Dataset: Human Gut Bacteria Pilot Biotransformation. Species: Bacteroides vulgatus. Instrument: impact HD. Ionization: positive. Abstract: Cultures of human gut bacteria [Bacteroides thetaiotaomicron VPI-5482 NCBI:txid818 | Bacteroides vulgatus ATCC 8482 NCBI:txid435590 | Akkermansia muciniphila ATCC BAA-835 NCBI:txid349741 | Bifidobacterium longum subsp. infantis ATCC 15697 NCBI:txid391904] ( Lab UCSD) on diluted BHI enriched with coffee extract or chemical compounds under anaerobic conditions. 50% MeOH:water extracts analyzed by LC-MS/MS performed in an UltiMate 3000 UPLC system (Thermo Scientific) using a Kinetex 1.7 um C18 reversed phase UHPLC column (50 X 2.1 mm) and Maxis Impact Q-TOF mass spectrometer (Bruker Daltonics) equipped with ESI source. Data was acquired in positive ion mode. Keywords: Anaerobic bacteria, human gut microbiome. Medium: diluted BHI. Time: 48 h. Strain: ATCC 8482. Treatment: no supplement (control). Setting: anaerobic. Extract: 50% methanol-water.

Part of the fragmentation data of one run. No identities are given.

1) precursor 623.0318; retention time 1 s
289.9243 <52> 331.9380 <64> 351.9457 <51> 393.9600 <165> 395.9557 <38> 413.9673 <120> 415.9641 <115> 455.9794 <145>
457.9741 <48> 475.9880 <186> 477.9830 <312> 540.0023 <863> 541.0053 <85> 558.0140 <290> 623.0320 <999>

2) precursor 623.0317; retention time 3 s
289.9237 <46> 331.9382 <85> 351.9454 <66> 353.9431 <35> 393.9598 <157> 413.9658 <112> 415.9636 <104> 455.9803 <135>
457.9733 <50> 475.9878 <179> 477.9827 <292> 540.0025 <750> 541.0035 <86> 558.0141 <282> 559.0165 <48> 623.0322 <999>

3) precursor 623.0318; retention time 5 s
289.9219 <47> 331.9384 <68> 351.9445 <57> 393.9592 <154> 413.9674 <112> 415.9634 <106> 455.9798 <154> 457.9763 <42>
475.9870 <186> 477.9829 <285> 540.0029 <769> 541.0037 <92> 558.0129 <277> 623.0317 <999>

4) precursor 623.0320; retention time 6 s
289.9245 <49> 290.9088 <37> 331.9382 <99> 351.9441 <54> 393.9597 <152> 395.9541 <40> 413.9671 <104> 415.9632 <107>
455.9808 <128> 457.9772 <45> 475.9878 <181> 477.9826 <287> 540.0032 <805> 541.0063 <97> 558.0145 <292> 559.0167 <36>
623.0326 <999>

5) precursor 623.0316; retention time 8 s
289.9241 <46> 331.9381 <65> 351.9463 <67> 353.9435 <37> 393.9600 <133> 413.9671 <106> 415.9633 <102> 455.9798 <139>
475.9867 <170> 477.9842 <316> 478.9801 <36> 540.0026 <816> 541.0058 <92> 558.0146 <283> 623.0324 <999>

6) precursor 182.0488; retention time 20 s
91.0022 <999> 92.0052 <53> 94.9981 <350> 96.0020 <43> 103.0053 <45> 107.0013 <209> 109.0174 <30> 118.0197 <81>
119.0039 <582> 120.0092 <73> 123.0003 <483> 123.9473 <127> 124.0043 <37> 134.8786 <185> 136.0347 <677> 137.0376 <74>
147.0048 <81> 152.8924 <80>

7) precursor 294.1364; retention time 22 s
86.0427 <87> 86.9783 <66> 87.9861 <73> 98.0467 <67> 111.9925 <56> 126.9960 <62> 128.0639 <119> 132.0601 <62>
143.0179 <87> 161.0320 <225> 164.0712 <51> 210.0836 <77> 212.1003 <257> 215.1122 <58> 230.1134 <999> 231.1166 <92>
258.1118 <360> 276.1241 <190>

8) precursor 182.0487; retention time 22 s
91.0023 <999> 92.0054 <89> 94.9982 <393> 107.0010 <214> 116.8645 <44> 117.0121 <44> 118.0193 <84> 119.0038 <565>
120.0062 <44> 123.0000 <376> 123.9483 <172> 134.8787 <215> 136.0346 <583> 140.9731 <65> 147.0047 <86> 152.8928 <156>
167.9186 <57> 168.9248 <58>

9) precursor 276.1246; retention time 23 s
84.0261 <258> 98.9258 <999> 116.9404 <719> 128.0625 <269> 129.0592 <302> 132.9165 <290> 134.9561 <334> 150.9303 <568>
152.9694 <186> 161.0326 <175> 174.9578 <259> 176.9565 <236> 192.9703 <285> 194.9691 <208> 194.9843 <222> 212.1009 <299>
230.1142 <679> 258.1086 <197>

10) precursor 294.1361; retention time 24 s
86.0428 <97> 86.9779 <104> 87.9866 <83> 98.0463 <66> 98.9260 <77> 111.9918 <88> 128.0640 <111> 132.0593 <76>
143.0176 <99> 161.0323 <217> 164.0698 <81> 210.0853 <96> 212.1003 <327> 230.1130 <999> 231.1172 <122> 258.1120 <423>
259.1146 <66> 276.1239 <223>

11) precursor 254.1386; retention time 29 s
70.0071 <32> 98.0099 <106> 98.9254 <136> 116.9405 <88> 125.0275 <216> 132.9159 <35> 134.9545 <54> 148.9343 <25>
150.9306 <50> 152.9687 <22> 154.0356 <29> 167.0829 <241> 176.9562 <26> 194.0985 <46> 194.9691 <31> 195.0826 <999>
196.0859 <94> 254.1376 <88>

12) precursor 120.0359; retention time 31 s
76.9811 <131> 80.9794 <39> 85.9506 <51> 91.0020 <592> 92.0029 <71> 93.0178 <41> 94.9996 <142> 98.9576 <39>
101.9960 <150> 103.0053 <999> 104.0077 <182> 104.9961 <310> 105.9996 <39> 118.0198 <87> 120.0363 <174>
